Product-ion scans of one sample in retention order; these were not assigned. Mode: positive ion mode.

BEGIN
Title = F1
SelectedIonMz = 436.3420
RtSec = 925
       m/z  intensità
  436.3380        100
  391.2839         51
  149.0229         51
  353.2171         17
   88.1134         16
  357.9328         10
  419.3158         10
  279.1658          9
  353.1793          7
  167.0339          5
END

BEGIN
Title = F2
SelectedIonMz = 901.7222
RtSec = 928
       m/z  intensità
  602.5206        100
  601.5156         58
  604.5363         50
  603.5334         30
  901.7211         22
  884.7748         20
  600.5051          5
  866.7662          3
  599.5027          2
END

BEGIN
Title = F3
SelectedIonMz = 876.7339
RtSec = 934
       m/z  intensità
  577.5179        100
  603.5333         62
  575.5026          7
  579.5284          6
  576.5060          6
  602.5220          4
  578.5219          4
  859.7715          4
  605.5473          3
END

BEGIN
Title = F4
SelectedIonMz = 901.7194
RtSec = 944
       m/z  intensità
  602.5219        100
  601.5178         52
  604.5379         49
  603.5330         27
  901.7263         25
  884.7734         16
  600.5044          5
  866.7693          3
  599.5053          3
END

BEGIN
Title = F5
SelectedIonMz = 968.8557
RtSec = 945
       m/z  intensità
  968.8528        100
  883.7684         48
  910.7809         11
  908.7686         10
   88.1131          8
  825.6876          3
  951.7675          3
  886.7558          3
  886.7843          3
  924.7288          2
END

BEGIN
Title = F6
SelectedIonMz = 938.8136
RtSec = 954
       m/z  intensità
  938.8116        100
  853.7225         46
  880.7430         23
  856.7404         13
  878.7163          2
  894.7120          1
END

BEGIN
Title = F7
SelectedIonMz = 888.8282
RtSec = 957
       m/z  intensità
  589.5156        100
  601.5161         49
  591.5300         47
  603.5304         31
  871.7665         14
  575.5010         11
  615.5289          9
  590.5204          4
  587.4979          3
  602.5201          3
END

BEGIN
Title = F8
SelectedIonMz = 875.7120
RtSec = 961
       m/z  intensità
  576.5046        100
  602.5203         84
  578.5192         71
  575.4985         67
  601.5165         41
  577.5163         39
  858.7588         17
  604.5349         16
  603.5305          9
  840.7438          3
END

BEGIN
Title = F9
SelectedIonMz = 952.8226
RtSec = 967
       m/z  intensità
  952.8248        100
  653.5524         10
  935.7985          6
  603.5253          6
  845.5386          5
  605.5419          2
  655.5573          2
  935.6891          1
  621.2932          1
  651.5463          1
END

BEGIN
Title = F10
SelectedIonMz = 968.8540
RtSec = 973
       m/z  intensità
  968.8572        100
  883.7659         46
   88.1137          8
  908.7626          6
  881.7600          6
  910.7662          4
  924.7701          4
  852.7126          4
  910.8173          3
  908.6891          3
END

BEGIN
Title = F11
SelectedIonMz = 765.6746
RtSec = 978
       m/z  intensità
  765.6857        100
  576.5087         39
  580.5410         29
  468.4090         26
  102.1290         22
  520.4389         17
  522.4598         14
  465.4000          8
  494.4260          7
  466.4023          7
END

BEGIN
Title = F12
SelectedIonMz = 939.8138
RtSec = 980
       m/z  intensità
  939.8140        100
  881.7471         20
  854.7238         14
  879.7357          8
  857.7422          6
   59.0627          2
  895.7390          2
  617.5185          1
  854.7508          1
   59.0713          1
END

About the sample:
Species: Homo sapiens
This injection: time: 7 days; dose: 1 uM; material: white adipose tissue; method: positive ion mode
Project: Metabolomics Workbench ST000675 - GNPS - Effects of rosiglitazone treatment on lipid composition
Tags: Metabolomics Workbench, ST000675, MS analysis
